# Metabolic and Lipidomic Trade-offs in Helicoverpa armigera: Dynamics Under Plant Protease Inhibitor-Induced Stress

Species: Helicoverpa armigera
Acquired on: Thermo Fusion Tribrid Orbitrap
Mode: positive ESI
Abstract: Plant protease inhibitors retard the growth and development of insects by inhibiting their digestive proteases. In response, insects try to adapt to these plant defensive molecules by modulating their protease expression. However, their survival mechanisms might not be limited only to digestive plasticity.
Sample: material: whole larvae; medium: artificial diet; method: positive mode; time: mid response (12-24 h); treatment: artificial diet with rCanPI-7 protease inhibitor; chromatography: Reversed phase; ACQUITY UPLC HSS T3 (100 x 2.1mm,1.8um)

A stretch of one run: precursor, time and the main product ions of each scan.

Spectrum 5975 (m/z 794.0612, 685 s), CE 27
<peaks>
ion 86.096: 26
ion 146.981: 100
ion 184.072: 60
ion 219.173: 28
ion 220.176: 11
ion 570.436: 7
ion 575.500: 13
ion 597.481: 54
ion 598.485: 15
ion 601.516: 15
ion 604.534: 7
ion 605.546: 18
ion 611.497: 17
ion 623.497: 46
ion 624.500: 19
ion 721.473: 16
ion 747.488: 14
ion 780.548: 12
</peaks>

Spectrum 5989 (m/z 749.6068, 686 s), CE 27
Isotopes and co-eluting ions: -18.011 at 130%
<peaks>
ion 86.096: 3
ion 104.106: 1
ion 124.999: 2
ion 164.007: 1
ion 184.072: 100
ion 185.076: 20
ion 186.076: 9
ion 706.482: 1
</peaks>

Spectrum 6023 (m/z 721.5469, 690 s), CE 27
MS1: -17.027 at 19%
<peaks>
ion 81.070: 3
ion 83.085: 3
ion 85.101: 2
ion 95.085: 5
ion 96.088: 2
ion 97.101: 2
ion 109.101: 4
ion 110.104: 2
ion 184.072: 54
ion 185.076: 8
ion 186.076: 3
ion 240.239: 2
ion 265.251: 2
ion 266.254: 3
ion 267.257: 2
ion 578.519: 25
ion 579.522: 19
ion 580.525: 100
</peaks>

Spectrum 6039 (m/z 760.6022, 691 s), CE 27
<peaks>
ion 86.096: 3
ion 124.999: 2
ion 184.072: 100
ion 185.075: 24
ion 186.076: 9
</peaks>

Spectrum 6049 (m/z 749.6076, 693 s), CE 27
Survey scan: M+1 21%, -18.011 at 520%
<peaks>
ion 86.096: 3
ion 104.106: 1
ion 120.965: 1
ion 124.999: 2
ion 164.007: 2
ion 184.072: 100
ion 185.076: 23
ion 186.076: 9
ion 706.481: 2
</peaks>

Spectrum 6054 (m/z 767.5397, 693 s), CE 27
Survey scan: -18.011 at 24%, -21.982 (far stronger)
<peaks>
ion 120.965: 42
ion 145.997: 3
ion 164.007: 90
ion 165.011: 4
ion 184.072: 4
ion 439.219: 2
ion 440.223: 2
ion 441.235: 2
ion 578.517: 2
ion 584.496: 2
ion 603.530: 3
ion 604.534: 50
ion 625.513: 7
ion 626.516: 100
ion 644.526: 3
ion 708.481: 2
ion 724.492: 25
ion 767.531: 19
</peaks>

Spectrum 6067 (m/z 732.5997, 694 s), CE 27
<peaks>
ion 86.096: 3
ion 124.999: 2
ion 184.072: 100
ion 185.076: 18
ion 186.076: 14
ion 187.080: 1
ion 573.541: 2
ion 591.523: 2
</peaks>

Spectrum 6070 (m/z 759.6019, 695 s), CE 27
<peaks>
ion 86.096: 3
ion 124.999: 2
ion 184.072: 100
ion 185.075: 13
</peaks>

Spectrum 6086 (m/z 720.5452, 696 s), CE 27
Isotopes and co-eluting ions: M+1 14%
<peaks>
ion 81.069: 3
ion 83.085: 3
ion 95.085: 5
ion 96.088: 2
ion 97.101: 2
ion 109.101: 3
ion 123.116: 2
ion 184.072: 49
ion 185.076: 7
ion 186.076: 4
ion 239.236: 2
ion 240.239: 2
ion 265.250: 3
ion 266.254: 3
ion 561.540: 4
ion 577.515: 10
ion 578.518: 15
ion 579.521: 100
</peaks>

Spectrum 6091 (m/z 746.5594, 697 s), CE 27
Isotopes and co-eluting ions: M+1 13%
<peaks>
ion 81.070: 4
ion 83.085: 2
ion 95.085: 5
ion 96.088: 2
ion 97.101: 2
ion 109.101: 3
ion 110.104: 1
ion 121.101: 1
ion 123.116: 2
ion 135.116: 1
ion 184.072: 38
ion 263.235: 1
ion 264.239: 1
ion 268.270: 1
ion 566.547: 3
ion 603.531: 9
ion 604.535: 13
ion 605.538: 100
</peaks>

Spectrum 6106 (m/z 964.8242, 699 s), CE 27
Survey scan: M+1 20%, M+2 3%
<peaks>
ion 83.085: 2
ion 97.101: 2
ion 111.116: 2
ion 149.095: 3
ion 153.090: 2
ion 165.090: 7
ion 166.093: 2
ion 195.100: 4
ion 196.104: 2
ion 207.100: 100
ion 208.104: 46
ion 209.106: 8
ion 431.386: 3
ion 432.389: 5
ion 433.393: 2
ion 473.396: 20
ion 474.400: 38
ion 475.403: 19
</peaks>

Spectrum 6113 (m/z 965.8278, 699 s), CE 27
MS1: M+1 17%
<peaks>
ion 97.101: 3
ion 111.116: 3
ion 149.095: 3
ion 153.090: 2
ion 165.090: 7
ion 166.093: 4
ion 195.100: 4
ion 196.104: 2
ion 207.100: 100
ion 208.104: 68
ion 209.106: 22
ion 210.108: 3
ion 432.389: 5
ion 433.392: 4
ion 473.396: 15
ion 474.399: 39
ion 475.403: 37
ion 476.406: 14
</peaks>

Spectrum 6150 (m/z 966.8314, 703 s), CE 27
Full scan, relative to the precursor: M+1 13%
<peaks>
ion 83.085: 3
ion 97.101: 3
ion 111.116: 3
ion 165.090: 7
ion 166.093: 4
ion 195.100: 3
ion 196.104: 4
ion 207.100: 100
ion 208.104: 87
ion 209.106: 43
ion 210.108: 13
ion 432.388: 5
ion 433.393: 5
ion 473.396: 12
ion 474.399: 38
ion 475.402: 50
ion 476.405: 35
ion 477.408: 8
</peaks>

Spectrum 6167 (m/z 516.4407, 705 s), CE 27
<peaks>
ion 80.986: 5
ion 89.005: 12
ion 97.101: 6
ion 115.021: 18
ion 122.163: 5
ion 143.015: 63
ion 144.018: 16
ion 148.837: 12
ion 148.849: 9
ion 148.861: 7
ion 165.090: 6
ion 207.100: 100
ion 208.103: 9
</peaks>

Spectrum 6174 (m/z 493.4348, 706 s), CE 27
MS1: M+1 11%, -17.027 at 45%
<peaks>
ion 83.085: 3
ion 97.101: 4
ion 98.104: 3
ion 111.116: 4
ion 112.120: 4
ion 149.095: 3
ion 150.099: 4
ion 154.093: 3
ion 165.090: 4
ion 166.093: 5
ion 196.104: 3
ion 207.100: 49
ion 208.104: 100
ion 209.106: 98
ion 210.108: 34
ion 433.392: 3
ion 434.395: 12
ion 476.406: 23
</peaks>

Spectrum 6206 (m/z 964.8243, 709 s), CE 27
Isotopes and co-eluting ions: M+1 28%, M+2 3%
<peaks>
ion 83.085: 2
ion 97.101: 2
ion 111.116: 2
ion 135.080: 2
ion 149.095: 2
ion 153.090: 2
ion 165.090: 6
ion 166.093: 2
ion 195.100: 4
ion 207.100: 100
ion 208.103: 45
ion 209.106: 8
ion 431.385: 3
ion 432.389: 5
ion 433.393: 2
ion 473.396: 24
ion 474.399: 44
ion 475.402: 24
</peaks>

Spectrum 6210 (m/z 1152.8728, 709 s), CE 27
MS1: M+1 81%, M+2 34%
<peaks>
ion 207.100: 1
ion 383.138: 2
ion 439.201: 4
ion 495.263: 33
ion 551.325: 75
ion 607.388: 100
ion 663.450: 70
</peaks>

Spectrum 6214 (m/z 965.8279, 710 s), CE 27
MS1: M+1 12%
<peaks>
ion 97.101: 3
ion 111.116: 3
ion 135.080: 2
ion 149.095: 3
ion 153.090: 3
ion 165.090: 8
ion 166.093: 4
ion 195.100: 3
ion 207.100: 100
ion 208.103: 62
ion 209.106: 22
ion 210.108: 3
ion 432.390: 5
ion 433.392: 3
ion 473.395: 17
ion 474.399: 41
ion 475.402: 39
ion 476.405: 14
</peaks>

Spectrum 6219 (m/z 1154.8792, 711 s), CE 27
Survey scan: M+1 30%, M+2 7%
<peaks>
ion 184.072: 1
ion 207.100: 2
ion 383.137: 1
ion 384.141: 2
ion 439.201: 4
ion 440.204: 4
ion 495.263: 26
ion 496.266: 37
ion 497.269: 14
ion 551.325: 50
ion 552.328: 79
ion 553.332: 39
ion 607.388: 52
ion 608.391: 100
ion 609.394: 58
ion 663.450: 28
ion 664.453: 70
ion 665.456: 51
</peaks>

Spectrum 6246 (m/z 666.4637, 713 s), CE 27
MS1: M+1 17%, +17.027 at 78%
<peaks>
ion 384.142: 2
ion 385.145: 3
ion 386.147: 1
ion 439.200: 2
ion 440.204: 9
ion 441.207: 18
ion 442.209: 14
ion 495.262: 3
ion 496.266: 34
ion 497.269: 100
ion 498.272: 97
ion 552.328: 10
ion 553.331: 52
ion 554.283: 1
ion 554.334: 83
ion 609.394: 10
ion 610.397: 36
ion 666.459: 5
</peaks>

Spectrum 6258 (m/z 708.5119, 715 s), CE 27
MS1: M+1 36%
<peaks>
ion 184.072: 1
ion 206.189: 1
ion 439.200: 6
ion 495.263: 69
ion 496.267: 1
ion 551.325: 100
ion 552.329: 2
ion 553.332: 3
ion 567.553: 1
ion 607.387: 82
ion 608.390: 2
ion 609.393: 1
ion 663.449: 33
ion 665.455: 1
</peaks>

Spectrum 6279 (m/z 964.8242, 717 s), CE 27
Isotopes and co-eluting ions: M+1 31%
<peaks>
ion 111.116: 2
ion 135.080: 2
ion 148.840: 2
ion 149.095: 4
ion 153.090: 2
ion 165.090: 6
ion 166.093: 2
ion 195.101: 3
ion 196.103: 2
ion 207.100: 100
ion 208.104: 46
ion 209.106: 7
ion 431.386: 3
ion 432.389: 4
ion 433.392: 2
ion 473.396: 22
ion 474.399: 39
ion 475.402: 20
</peaks>

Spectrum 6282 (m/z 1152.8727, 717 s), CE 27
<peaks>
ion 207.100: 1
ion 383.138: 1
ion 439.200: 4
ion 495.263: 32
ion 551.325: 74
ion 607.387: 100
ion 663.449: 72
</peaks>

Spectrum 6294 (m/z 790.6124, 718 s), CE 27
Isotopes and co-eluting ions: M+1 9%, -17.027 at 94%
<peaks>
ion 86.096: 4
ion 87.099: 2
ion 124.999: 2
ion 184.072: 100
ion 185.076: 43
ion 186.076: 42
ion 187.080: 9
ion 188.081: 1
ion 605.546: 4
ion 790.608: 3
</peaks>

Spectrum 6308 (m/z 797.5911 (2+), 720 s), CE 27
<peaks>
ion 86.096: 4
ion 124.999: 1
ion 146.981: 10
ion 173.497: 2
ion 184.072: 100
ion 185.076: 5
ion 603.531: 4
ion 625.513: 20
ion 626.516: 3
ion 749.505: 16
ion 750.506: 2
ion 786.596: 8
ion 787.599: 2
ion 808.578: 22
ion 809.581: 4
</peaks>

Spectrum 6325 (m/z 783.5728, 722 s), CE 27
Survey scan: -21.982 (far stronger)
<peaks>
ion 86.096: 7
ion 124.999: 2
ion 146.981: 17
ion 184.072: 100
ion 185.076: 11
ion 577.517: 1
ion 578.519: 7
ion 599.498: 3
ion 600.499: 18
ion 724.491: 8
ion 783.566: 7
</peaks>

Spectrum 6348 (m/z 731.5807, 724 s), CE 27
<peaks>
ion 86.096: 3
ion 124.999: 1
ion 184.072: 100
ion 590.556: 2
</peaks>

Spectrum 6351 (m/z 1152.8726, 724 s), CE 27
<peaks>
ion 207.100: 2
ion 383.138: 1
ion 439.201: 4
ion 495.263: 33
ion 551.325: 73
ion 607.387: 100
ion 663.450: 69
</peaks>

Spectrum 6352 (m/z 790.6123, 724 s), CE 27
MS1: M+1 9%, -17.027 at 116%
<peaks>
ion 86.096: 5
ion 87.099: 2
ion 124.999: 2
ion 184.072: 100
ion 185.076: 43
ion 186.077: 41
ion 187.080: 9
ion 188.081: 1
ion 605.546: 3
ion 790.612: 2
</peaks>

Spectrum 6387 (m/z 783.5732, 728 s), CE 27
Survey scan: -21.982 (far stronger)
<peaks>
ion 86.096: 6
ion 124.999: 2
ion 146.981: 11
ion 184.072: 100
ion 185.076: 11
ion 578.518: 4
ion 599.497: 2
ion 600.499: 12
ion 724.490: 5
ion 783.564: 5
</peaks>

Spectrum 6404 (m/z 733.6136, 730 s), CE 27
<peaks>
ion 86.096: 3
ion 124.999: 2
ion 184.072: 100
ion 185.076: 7
ion 186.076: 3
</peaks>

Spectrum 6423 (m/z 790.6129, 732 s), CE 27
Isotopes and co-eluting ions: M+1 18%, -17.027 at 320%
<peaks>
ion 86.096: 4
ion 87.099: 2
ion 124.999: 2
ion 184.072: 100
ion 185.076: 43
ion 186.076: 42
ion 187.080: 9
ion 188.081: 2
ion 605.546: 5
ion 790.610: 3
</peaks>

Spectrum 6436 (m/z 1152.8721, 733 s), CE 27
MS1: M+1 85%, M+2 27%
<peaks>
ion 184.072: 2
ion 207.100: 2
ion 383.138: 1
ion 406.692: 2
ion 406.720: 1
ion 439.200: 4
ion 495.262: 29
ion 495.303: 2
ion 551.325: 72
ion 588.526: 1
ion 607.387: 100
ion 625.513: 1
ion 663.449: 67
</peaks>

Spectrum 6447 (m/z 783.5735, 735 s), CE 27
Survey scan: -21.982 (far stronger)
<peaks>
ion 86.096: 6
ion 95.085: 1
ion 124.999: 2
ion 146.981: 14
ion 184.072: 100
ion 185.076: 12
ion 578.518: 5
ion 599.498: 2
ion 600.499: 14
ion 724.490: 6
ion 783.565: 6
</peaks>

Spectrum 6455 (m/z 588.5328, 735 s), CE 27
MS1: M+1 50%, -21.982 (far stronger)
<peaks>
ion 588.529: 100
ion 588.640: 1
</peaks>

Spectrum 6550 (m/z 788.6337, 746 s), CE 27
<peaks>
ion 86.096: 3
ion 124.999: 2
ion 184.072: 100
ion 185.076: 22
ion 186.076: 8
</peaks>

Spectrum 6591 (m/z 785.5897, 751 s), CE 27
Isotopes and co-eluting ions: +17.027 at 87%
<peaks>
ion 86.096: 3
ion 124.999: 2
ion 184.072: 100
ion 185.076: 12
ion 785.581: 1
</peaks>

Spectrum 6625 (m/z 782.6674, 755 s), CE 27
<peaks>
ion 81.070: 2
ion 86.096: 4
ion 95.085: 3
ion 105.069: 2
ion 107.085: 2
ion 109.101: 3
ion 119.085: 2
ion 121.101: 3
ion 123.116: 2
ion 135.116: 2
ion 146.981: 5
ion 147.116: 3
ion 159.116: 2
ion 161.132: 2
ion 184.072: 100
ion 577.516: 2
ion 599.498: 6
ion 723.487: 2
</peaks>

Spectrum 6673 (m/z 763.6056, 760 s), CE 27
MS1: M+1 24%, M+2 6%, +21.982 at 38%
<peaks>
ion 86.096: 3
ion 124.999: 2
ion 184.072: 100
ion 185.076: 14
ion 186.077: 1
ion 763.600: 2
</peaks>

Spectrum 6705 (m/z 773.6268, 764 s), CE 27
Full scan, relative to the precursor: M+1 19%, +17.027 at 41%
<peaks>
ion 86.096: 3
ion 124.999: 2
ion 184.072: 100
ion 185.076: 13
ion 632.566: 2
ion 773.621: 2
</peaks>

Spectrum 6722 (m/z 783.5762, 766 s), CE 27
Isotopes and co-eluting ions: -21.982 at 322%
<peaks>
ion 86.096: 6
ion 124.999: 2
ion 146.981: 7
ion 184.072: 100
ion 185.076: 13
ion 335.256: 2
ion 336.260: 2
ion 578.521: 2
ion 598.550: 1
ion 599.555: 3
ion 600.502: 6
ion 600.558: 11
ion 723.545: 1
ion 724.492: 1
ion 724.551: 8
ion 783.567: 2
</peaks>

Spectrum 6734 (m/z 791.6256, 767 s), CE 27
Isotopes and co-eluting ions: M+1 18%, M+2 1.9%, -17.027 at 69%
<peaks>
ion 86.096: 4
ion 124.999: 2
ion 184.072: 100
ion 185.076: 32
ion 186.076: 22
ion 187.080: 3
ion 791.621: 2
</peaks>

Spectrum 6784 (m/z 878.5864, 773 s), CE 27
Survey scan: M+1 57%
<peaks>
ion 81.069: 2
ion 86.096: 15
ion 90.064: 3
ion 90.068: 2
ion 95.085: 3
ion 146.981: 56
ion 277.214: 4
ion 285.240: 3
ion 467.250: 3
ion 547.467: 4
ion 549.483: 7
ion 561.451: 2
ion 605.546: 30
ion 615.492: 3
ion 627.529: 100
ion 633.504: 5
ion 751.520: 70
ion 810.593: 95
</peaks>

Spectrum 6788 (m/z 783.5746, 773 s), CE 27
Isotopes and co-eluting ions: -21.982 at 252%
<peaks>
ion 86.096: 5
ion 124.999: 2
ion 146.981: 5
ion 184.072: 100
ion 185.076: 12
ion 335.255: 1
ion 578.520: 1
ion 598.550: 2
ion 599.552: 4
ion 600.502: 3
ion 600.559: 12
ion 723.546: 2
ion 724.550: 10
ion 783.564: 1
</peaks>

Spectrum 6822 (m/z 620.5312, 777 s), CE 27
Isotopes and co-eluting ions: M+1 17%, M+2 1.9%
<peaks>
ion 95.085: 1
ion 224.236: 7
ion 234.220: 2
ion 235.224: 1
ion 236.236: 29
ion 252.267: 1
ion 254.246: 3
ion 262.251: 3
ion 264.267: 2
ion 384.381: 1
ion 590.583: 1
ion 602.582: 4
ion 620.527: 100
</peaks>

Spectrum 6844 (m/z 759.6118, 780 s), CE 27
<peaks>
ion 86.096: 3
ion 124.999: 2
ion 184.072: 100
</peaks>

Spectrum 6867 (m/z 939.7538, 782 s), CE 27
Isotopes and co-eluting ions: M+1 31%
<peaks>
ion 337.233: 5
ion 338.236: 5
ion 339.240: 1
ion 408.368: 1
ion 641.501: 1
ion 655.486: 1
ion 656.489: 4
ion 657.495: 6
ion 658.505: 4
ion 659.509: 6
ion 803.570: 1
ion 939.748: 100
</peaks>

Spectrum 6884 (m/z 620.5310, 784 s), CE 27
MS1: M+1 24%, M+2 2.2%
<peaks>
ion 224.236: 4
ion 234.220: 2
ion 236.236: 17
ion 254.246: 2
ion 262.251: 1
ion 264.267: 1
ion 323.293: 1
ion 384.380: 1
ion 590.583: 1
ion 602.582: 2
ion 620.527: 100
</peaks>

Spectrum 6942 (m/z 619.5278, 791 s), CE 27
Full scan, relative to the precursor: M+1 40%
<peaks>
ion 234.220: 1
ion 235.223: 1
ion 313.271: 1
ion 341.304: 1
ion 601.571: 1
ion 619.523: 100
</peaks>

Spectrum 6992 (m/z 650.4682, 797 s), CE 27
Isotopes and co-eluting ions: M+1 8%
<peaks>
ion 147.116: 1
ion 335.256: 1
ion 337.272: 1
ion 338.340: 1
ion 339.324: 1
ion 348.178: 1
ion 349.181: 2
ion 350.183: 1
ion 387.234: 1
ion 442.292: 3
ion 443.295: 5
ion 444.298: 4
ion 593.398: 1
ion 594.402: 2
ion 632.629: 1
ion 650.465: 100
</peaks>

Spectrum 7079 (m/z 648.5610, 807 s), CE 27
<peaks>
ion 147.116: 11
ion 291.112: 10
ion 347.175: 27
ion 348.178: 24
ion 385.227: 10
ion 386.230: 12
ion 441.289: 50
ion 442.292: 100
ion 592.396: 35
ion 648.558: 56
</peaks>

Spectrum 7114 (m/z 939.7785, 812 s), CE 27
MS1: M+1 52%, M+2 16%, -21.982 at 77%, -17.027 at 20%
<peaks>
ion 277.214: 4
ion 335.217: 7
ion 336.221: 4
ion 337.233: 60
ion 603.529: 6
ion 604.528: 3
ion 625.512: 4
ion 641.510: 4
ion 655.485: 14
ion 656.490: 4
ion 657.502: 100
ion 659.517: 9
</peaks>

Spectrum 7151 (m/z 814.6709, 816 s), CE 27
<peaks>
ion 81.070: 2
ion 86.096: 3
ion 95.085: 2
ion 109.101: 2
ion 121.101: 1
ion 123.116: 1
ion 124.999: 2
ion 135.116: 1
ion 149.132: 1
ion 184.072: 100
ion 197.080: 28
</peaks>

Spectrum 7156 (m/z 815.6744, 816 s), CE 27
<peaks>
ion 81.070: 2
ion 86.096: 3
ion 95.085: 2
ion 107.085: 1
ion 109.101: 1
ion 121.100: 1
ion 124.999: 2
ion 135.116: 1
ion 149.132: 1
ion 184.072: 100
ion 185.076: 12
ion 197.080: 26
ion 198.083: 6
ion 815.669: 2
</peaks>

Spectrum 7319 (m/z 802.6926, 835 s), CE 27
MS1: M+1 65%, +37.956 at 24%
<peaks>
ion 81.069: 2
ion 86.096: 3
ion 95.085: 4
ion 109.100: 2
ion 121.101: 2
ion 123.116: 2
ion 124.999: 2
ion 149.131: 2
ion 184.072: 100
ion 185.076: 11
ion 186.077: 4
ion 263.236: 2
ion 337.271: 2
ion 505.422: 20
ion 533.451: 2
ion 545.452: 6
ion 559.467: 1
ion 599.500: 9
</peaks>

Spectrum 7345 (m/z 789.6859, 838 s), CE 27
<peaks>
ion 86.096: 3
ion 124.999: 2
ion 184.072: 100
ion 185.076: 8
</peaks>

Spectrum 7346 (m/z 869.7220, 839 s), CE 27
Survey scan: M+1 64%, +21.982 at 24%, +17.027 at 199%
<peaks>
ion 86.096: 1
ion 95.085: 1
ion 184.072: 25
ion 185.076: 2
ion 293.207: 2
ion 319.222: 5
ion 321.238: 6
ion 549.485: 1
ion 571.469: 1
ion 572.473: 1
ion 578.520: 1
ion 587.462: 4
ion 599.498: 1
ion 600.504: 1
ion 613.476: 8
ion 615.492: 1
ion 641.507: 4
ion 869.715: 100
</peaks>

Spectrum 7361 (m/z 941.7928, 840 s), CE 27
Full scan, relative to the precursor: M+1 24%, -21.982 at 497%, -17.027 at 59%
<peaks>
ion 93.069: 37
ion 95.085: 100
ion 163.957: 31
ion 259.947: 34
ion 277.214: 43
ion 278.217: 42
ion 335.218: 44
ion 361.216: 40
ion 525.777: 47
ion 560.838: 35
ion 614.484: 40
ion 616.495: 40
ion 627.528: 43
ion 630.550: 69
ion 643.528: 39
ion 644.531: 76
ion 813.708: 33
ion 934.791: 37
</peaks>

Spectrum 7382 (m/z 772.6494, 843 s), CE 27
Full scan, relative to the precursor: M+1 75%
<peaks>
ion 89.005: 10
ion 115.021: 31
ion 143.015: 100
ion 161.026: 5
ion 184.072: 25
ion 215.036: 1
ion 413.306: 6
</peaks>

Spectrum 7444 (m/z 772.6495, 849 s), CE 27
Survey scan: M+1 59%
<peaks>
ion 86.096: 1
ion 89.005: 8
ion 91.038: 1
ion 115.021: 29
ion 143.015: 100
ion 161.026: 5
ion 184.072: 45
ion 207.101: 10
ion 413.305: 5
ion 631.562: 2
</peaks>

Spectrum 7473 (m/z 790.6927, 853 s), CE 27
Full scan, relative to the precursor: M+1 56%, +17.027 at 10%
<peaks>
ion 81.070: 3
ion 86.096: 3
ion 95.085: 5
ion 109.101: 3
ion 121.100: 3
ion 184.072: 100
ion 185.076: 8
ion 491.406: 5
ion 493.422: 17
ion 495.439: 2
ion 517.422: 5
ion 519.437: 7
ion 545.453: 9
ion 547.469: 12
ion 573.485: 4
ion 575.500: 5
ion 577.516: 6
ion 601.515: 2
</peaks>

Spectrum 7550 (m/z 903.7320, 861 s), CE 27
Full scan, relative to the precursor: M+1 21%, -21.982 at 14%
<peaks>
ion 81.069: 1
ion 95.085: 2
ion 109.100: 1
ion 121.100: 1
ion 123.116: 1
ion 263.235: 1
ion 303.227: 1
ion 590.518: 1
ion 599.499: 2
ion 600.504: 6
ion 601.507: 7
ion 602.516: 1
ion 621.481: 3
ion 622.485: 14
ion 622.544: 1
ion 623.488: 16
ion 903.727: 100
</peaks>

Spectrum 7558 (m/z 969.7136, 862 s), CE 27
<peaks>
ion 272.197: 1
ion 599.499: 7
ion 600.502: 2
ion 621.482: 21
ion 901.720: 100
</peaks>

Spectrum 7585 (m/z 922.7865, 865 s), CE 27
<peaks>
ion 81.070: 38
ion 95.085: 43
ion 97.101: 20
ion 109.101: 24
ion 121.101: 20
ion 135.116: 22
ion 597.482: 34
ion 599.500: 62
ion 603.529: 32
ion 605.545: 52
ion 606.548: 31
ion 607.554: 54
ion 620.528: 48
ion 621.533: 59
ion 622.541: 31
ion 623.547: 27
ion 625.515: 100
ion 627.532: 28
</peaks>

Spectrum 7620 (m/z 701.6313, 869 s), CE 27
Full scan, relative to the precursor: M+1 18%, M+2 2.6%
<peaks>
ion 89.005: 15
ion 90.009: 1
ion 115.021: 31
ion 116.024: 4
ion 143.016: 100
ion 144.019: 16
ion 161.026: 8
ion 162.030: 1
ion 413.307: 3
ion 414.310: 5
</peaks>

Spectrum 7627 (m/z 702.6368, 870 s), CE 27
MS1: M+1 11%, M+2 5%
<peaks>
ion 89.005: 17
ion 90.008: 3
ion 91.001: 8
ion 115.021: 33
ion 116.024: 8
ion 117.016: 16
ion 143.015: 100
ion 144.019: 30
ion 145.011: 54
ion 161.026: 8
ion 162.029: 2
ion 163.022: 4
ion 413.306: 2
ion 414.309: 4
ion 415.306: 5
</peaks>

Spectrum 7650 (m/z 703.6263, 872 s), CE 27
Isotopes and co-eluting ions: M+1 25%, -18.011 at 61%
<peaks>
ion 89.005: 12
ion 90.008: 3
ion 91.001: 17
ion 92.004: 1
ion 115.021: 23
ion 116.024: 8
ion 117.016: 31
ion 118.020: 4
ion 143.015: 64
ion 144.019: 28
ion 145.011: 100
ion 146.014: 15
ion 161.026: 5
ion 162.029: 2
ion 163.022: 7
ion 414.309: 2
ion 415.307: 4
ion 416.306: 5
</peaks>

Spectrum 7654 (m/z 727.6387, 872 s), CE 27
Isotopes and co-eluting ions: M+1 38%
<peaks>
ion 335.226: 63
ion 402.353: 68
ion 406.137: 71
ion 406.220: 73
ion 406.255: 81
ion 600.767: 73
ion 692.662: 100
</peaks>

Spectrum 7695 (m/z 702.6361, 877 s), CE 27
<peaks>
ion 89.005: 19
ion 89.059: 1
ion 90.008: 2
ion 91.001: 8
ion 115.021: 31
ion 116.024: 8
ion 117.016: 17
ion 143.015: 100
ion 144.019: 30
ion 145.011: 55
ion 161.026: 8
ion 162.029: 3
ion 163.022: 4
ion 413.307: 2
ion 414.309: 4
ion 415.307: 4
</peaks>

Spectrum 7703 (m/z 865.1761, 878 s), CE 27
<peaks>
ion 81.069: 4
ion 83.085: 2
ion 95.085: 7
ion 97.100: 3
ion 109.100: 5
ion 111.116: 2
ion 123.116: 4
ion 135.116: 3
ion 137.131: 3
ion 148.839: 2
ion 148.851: 2
ion 239.235: 4
ion 261.220: 2
ion 265.250: 4
ion 551.499: 9
ion 577.515: 100
ion 578.519: 11
ion 591.492: 8
</peaks>

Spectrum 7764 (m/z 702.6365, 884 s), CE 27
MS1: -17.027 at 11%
<peaks>
ion 89.005: 21
ion 90.008: 2
ion 91.001: 8
ion 115.021: 33
ion 116.020: 1
ion 116.024: 8
ion 117.016: 18
ion 133.085: 2
ion 143.015: 100
ion 144.019: 30
ion 145.011: 55
ion 161.026: 9
ion 162.029: 3
ion 163.022: 4
ion 413.306: 2
ion 414.308: 4
ion 415.305: 4
ion 685.600: 1
</peaks>

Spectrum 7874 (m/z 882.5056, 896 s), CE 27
<peaks>
ion 136.013: 31
ion 153.142: 32
ion 399.235: 37
ion 406.274: 50
ion 440.309: 38
ion 475.208: 39
ion 516.587: 38
ion 599.494: 100
ion 601.504: 74
ion 624.503: 56
ion 686.239: 33
</peaks>

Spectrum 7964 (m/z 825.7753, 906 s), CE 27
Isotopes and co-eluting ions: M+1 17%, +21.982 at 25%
<peaks>
ion 81.069: 3
ion 83.085: 3
ion 85.101: 2
ion 95.085: 6
ion 97.101: 3
ion 109.101: 4
ion 111.116: 1
ion 123.116: 2
ion 137.132: 1
ion 221.225: 1
ion 239.235: 8
ion 240.239: 3
ion 523.469: 2
ion 524.472: 4
ion 551.500: 46
ion 552.503: 100
ion 579.529: 2
ion 580.533: 4
</peaks>

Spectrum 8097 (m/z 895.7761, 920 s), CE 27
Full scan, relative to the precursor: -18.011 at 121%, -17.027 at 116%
<peaks>
ion 95.085: 1
ion 136.959: 1
ion 188.003: 1
ion 265.250: 1
ion 274.753: 1
ion 591.531: 7
ion 593.544: 1
ion 594.541: 1
ion 595.543: 2
ion 597.479: 2
ion 603.531: 2
ion 611.499: 3
ion 613.512: 10
ion 615.527: 2
ion 617.546: 2
ion 625.511: 6
ion 639.529: 2
ion 895.766: 100
</peaks>
